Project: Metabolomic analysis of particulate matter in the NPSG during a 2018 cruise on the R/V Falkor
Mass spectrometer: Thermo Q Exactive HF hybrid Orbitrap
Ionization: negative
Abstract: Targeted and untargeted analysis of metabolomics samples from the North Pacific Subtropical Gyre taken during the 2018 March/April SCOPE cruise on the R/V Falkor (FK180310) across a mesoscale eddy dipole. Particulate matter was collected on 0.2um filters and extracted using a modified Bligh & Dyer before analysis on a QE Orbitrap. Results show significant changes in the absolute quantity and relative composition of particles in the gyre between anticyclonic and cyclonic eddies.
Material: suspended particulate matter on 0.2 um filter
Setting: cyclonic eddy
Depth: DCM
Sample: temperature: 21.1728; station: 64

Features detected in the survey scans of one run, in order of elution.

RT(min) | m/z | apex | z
9.34 | 623.997 | 1.1e5 | 1
9.34 | 199.970 | 1.0e5 | -
9.34 | 497.660 | 7.5e4 | -
9.34 | 598.494 | 7.4e4 | -
9.36 | 357.982 | 9.0e4 | -
9.36 | 63.991 | 7.6e4 | -
9.37 | 74.939 | 6.7e5 | -
9.37 | 193.979 | 6.5e5 | -
9.37 | 123.948 | 2.6e5 | -
9.37 | 250.977 | 1.2e5 | -
9.37 | 597.496 | 7.5e4 | -
9.39 | 356.983 | 2.1e5 | -
9.39 | 128.998 | 1.3e5 | -
9.39 | 246.982 | 1.1e5 | -
9.39 | 130.995 | 8.7e4 | -
9.39 | 840.670 | 8.6e4 | -
9.39 | 407.990 | 8.4e4 | -
9.39 | 801.341 | 7.4e4 | -
9.39 | 488.493 | 7.2e4 | -
9.39 | 299.986 | 7.1e4 | -
9.39 | 112.985 | 7.1e4 | -
9.44 | 148.863 | 4.8e5 | -
9.51 | 60.983 | 1.2e5 | -
9.51 | 61.001 | 7.4e4 | -
9.57 | 156.911 | 1.3e5 | -
9.60 | 126.903 | 6.6e5 | -
9.60 | 135.883 | 2.0e5 | -
9.60 | 136.880 | 1.9e5 | -
9.60 | 197.958 | 9.5e4 | -
9.60 | 60.869 | 9.4e4 | -
9.60 | 204.825 | 8.6e4 | -
9.60 | 263.018 | 8.4e4 | -
9.62 | 214.859 | 2.0e5 | -
9.62 | 212.862 | 1.5e5 | -
9.62 | 169.917 | 1.1e5 | -
9.62 | 258.921 | 9.7e4 | -
9.62 | 292.073 | 7.5e4 | -
9.62 | 210.931 | 7.4e4 | -
9.64 | 188.879 | 5.6e5 | 1
9.64 | 186.882 | 3.7e5 | -
9.64 | 168.916 | 3.3e5 | -
9.64 | 170.913 | 3.2e5 | -
9.64 | 312.909 | 2.9e5 | 1
9.64 | 204.848 | 2.9e5 | -
9.64 | 282.771 | 2.2e5 | -
9.64 | 284.768 | 2.1e5 | -
9.64 | 216.856 | 1.7e5 | -
9.64 | 330.919 | 1.5e5 | -
9.64 | 286.766 | 1.4e5 | -
9.64 | 318.735 | 1.4e5 | -
9.64 | 252.942 | 1.2e5 | -
9.64 | 322.730 | 1.2e5 | -
9.64 | 188.847 | 1.0e5 | -
9.64 | 240.790 | 8.8e4 | -
9.64 | 192.874 | 7.3e4 | -
9.65 | 206.846 | 5.2e5 | -
9.65 | 225.813 | 4.3e5 | -
9.65 | 208.843 | 4.1e5 | 1
9.65 | 230.803 | 1.9e5 | -
9.65 | 207.847 | 1.4e5 | -
9.65 | 170.881 | 1.1e5 | -
9.65 | 187.883 | 1.0e5 | -
9.65 | 205.849 | 9.5e4 | -
9.65 | 168.884 | 9.1e4 | -
9.65 | 68.013 | 8.8e4 | -
9.65 | 171.914 | 7.4e4 | -
9.67 | 208.934 | 1.5e5 | -
9.67 | 110.933 | 1.3e5 | -
9.67 | 172.910 | 9.9e4 | -
9.67 | 184.894 | 7.6e4 | -
9.68 | 134.864 | 5.7e5 | -
9.68 | 108.936 | 4.0e5 | -
9.68 | 61.002 | 3.2e5 | -
9.68 | 136.862 | 2.6e5 | -
9.68 | 134.894 | 1.4e5 | -
9.68 | 96.953 | 1.2e5 | -
9.70 | 60.983 | 5.8e5 | -
9.70 | 150.950 | 3.9e5 | 1
9.70 | 167.836 | 3.2e5 | -
9.70 | 171.831 | 2.4e5 | -
9.70 | 166.927 | 1.4e5 | -
9.70 | 208.941 | 1.0e5 | -
9.70 | 195.811 | 7.9e4 | -
9.71 | 169.833 | 3.7e5 | -
9.71 | 170.833 | 2.1e5 | -
9.71 | 61.027 | 1.8e5 | -
9.71 | 197.808 | 1.2e5 | -
9.71 | 168.836 | 1.1e5 | -
9.71 | 172.830 | 1.0e5 | -
9.73 | 60.967 | 5.2e5 | -
9.73 | 121.051 | 3.5e5 | -
9.73 | 60.869 | 3.4e5 | -
9.73 | 61.017 | 3.3e5 | -
9.73 | 134.035 | 3.2e5 | -
9.73 | 111.019 | 1.1e5 | -
9.76 | 191.975 | 1.2e5 | -
9.76 | 103.039 | 8.9e4 | -
9.76 | 137.940 | 8.4e4 | -
9.77 | 155.058 | 1.9e5 | -
9.77 | 339.905 | 7.3e4 | -
9.79 | 60.869 | 4.4e5 | -
9.79 | 249.098 | 1.2e5 | -
9.79 | 203.056 | 9.2e4 | -
9.79 | 213.073 | 8.2e4 | -
9.79 | 317.161 | 7.2e4 | -
9.81 | 273.098 | 9.9e4 | -
9.82 | 128.032 | 4.4e5 | -
9.82 | 263.114 | 1.4e5 | -
9.82 | 192.972 | 1.2e5 | -
9.82 | 113.060 | 1.1e5 | -
9.84 | 61.009 | 1.2e5 | -
9.84 | 60.980 | 1.2e5 | -
9.84 | 60.979 | 9.2e4 | -
9.84 | 60.974 | 8.6e4 | -
9.85 | 135.944 | 1.6e5 | -
9.85 | 89.023 | 1.3e5 | -
9.85 | 96.911 | 1.2e5 | -
9.87 | 125.899 | 1.7e5 | -
9.87 | 156.000 | 1.5e5 | -
9.88 | 65.013 | 6.6e5 | -
9.88 | 82.040 | 3.4e5 | -
9.88 | 122.035 | 3.2e5 | -
9.88 | 65.997 | 2.4e5 | -
9.88 | 138.066 | 2.2e5 | -
9.88 | 114.019 | 2.0e5 | -
9.88 | 94.913 | 2.0e5 | -
9.88 | 108.019 | 1.7e5 | -
9.88 | 99.019 | 1.6e5 | -
9.88 | 139.050 | 9.4e4 | -
9.88 | 100.039 | 7.0e4 | -
9.90 | 119.024 | 9.4e4 | -
9.90 | 247.082 | 9.2e4 | -
9.91 | 129.055 | 3.1e5 | -
9.91 | 115.003 | 2.6e5 | -
9.91 | 231.087 | 2.4e5 | -
9.91 | 111.019 | 9.6e4 | -
9.93 | 74.961 | 6.1e5 | -
9.93 | 122.967 | 5.3e5 | -
9.93 | 80.011 | 5.2e5 | -
9.93 | 148.051 | 4.7e5 | -
9.93 | 92.024 | 4.6e5 | -
9.93 | 121.051 | 3.8e5 | -
9.93 | 171.067 | 3.7e5 | -
9.93 | 82.029 | 3.5e5 | -
9.93 | 163.062 | 3.3e5 | -
9.93 | 157.051 | 3.1e5 | -
9.93 | 76.958 | 2.4e5 | -
9.93 | 93.008 | 1.9e5 | -
9.93 | 144.975 | 1.5e5 | -
9.93 | 125.035 | 1.5e5 | -
9.93 | 146.035 | 1.2e5 | -
9.93 | 142.962 | 1.2e5 | -
9.93 | 108.056 | 9.9e4 | -
9.93 | 96.056 | 9.2e4 | -
9.94 | 136.051 | 4.6e5 | -
9.94 | 120.056 | 3.9e5 | -
9.94 | 130.040 | 3.2e5 | -
9.94 | 118.040 | 2.5e5 | -
9.94 | 219.087 | 2.5e5 | -
9.94 | 233.103 | 2.1e5 | -
9.94 | 201.077 | 2.0e5 | -
9.94 | 173.082 | 1.9e5 | -
9.94 | 121.040 | 1.6e5 | -
9.94 | 243.124 | 1.5e5 | -
9.94 | 144.056 | 1.3e5 | -
9.94 | 201.113 | 1.3e5 | -
9.94 | 160.051 | 1.1e5 | -
9.94 | 210.078 | 9.4e4 | -
9.96 | 61.004 | 2.3e5 | -
9.96 | 75.008 | 1.9e5 | -
9.96 | 145.061 | 1.7e5 | -
9.96 | 71.013 | 1.5e5 | -
9.96 | 60.975 | 1.3e5 | -
9.96 | 117.091 | 9.8e4 | -
9.96 | 291.145 | 9.5e4 | -
9.96 | 170.833 | 8.0e4 | -
9.97 | 61.017 | 3.2e5 | -
9.97 | 348.870 | 2.9e5 | -
9.97 | 235.119 | 8.6e4 | -
9.99 | 60.947 | 2.5e5 | -
9.99 | 101.034 | 1.2e5 | -
9.99 | 177.040 | 1.2e5 | -
9.99 | 206.952 | 7.4e4 | -
10.00 | 267.072 | 5.4e5 | -
10.00 | 61.036 | 2.2e5 | -
10.00 | 221.067 | 1.6e5 | -
10.00 | 110.925 | 7.3e4 | -
10.02 | 217.072 | 1.1e5 | -
10.02 | 256.237 | 8.0e4 | -
10.04 | 61.027 | 2.4e5 | -
10.04 | 155.071 | 1.1e5 | -
10.05 | 61.017 | 4.1e5 | -
10.05 | 389.127 | 3.7e5 | -
10.05 | 198.078 | 1.6e5 | -
10.05 | 116.024 | 1.5e5 | -
10.05 | 93.008 | 1.5e5 | -
10.05 | 391.123 | 1.2e5 | -
10.07 | 352.146 | 3.1e5 | -
10.07 | 80.964 | 2.9e5 | -
10.07 | 101.060 | 2.3e5 | -
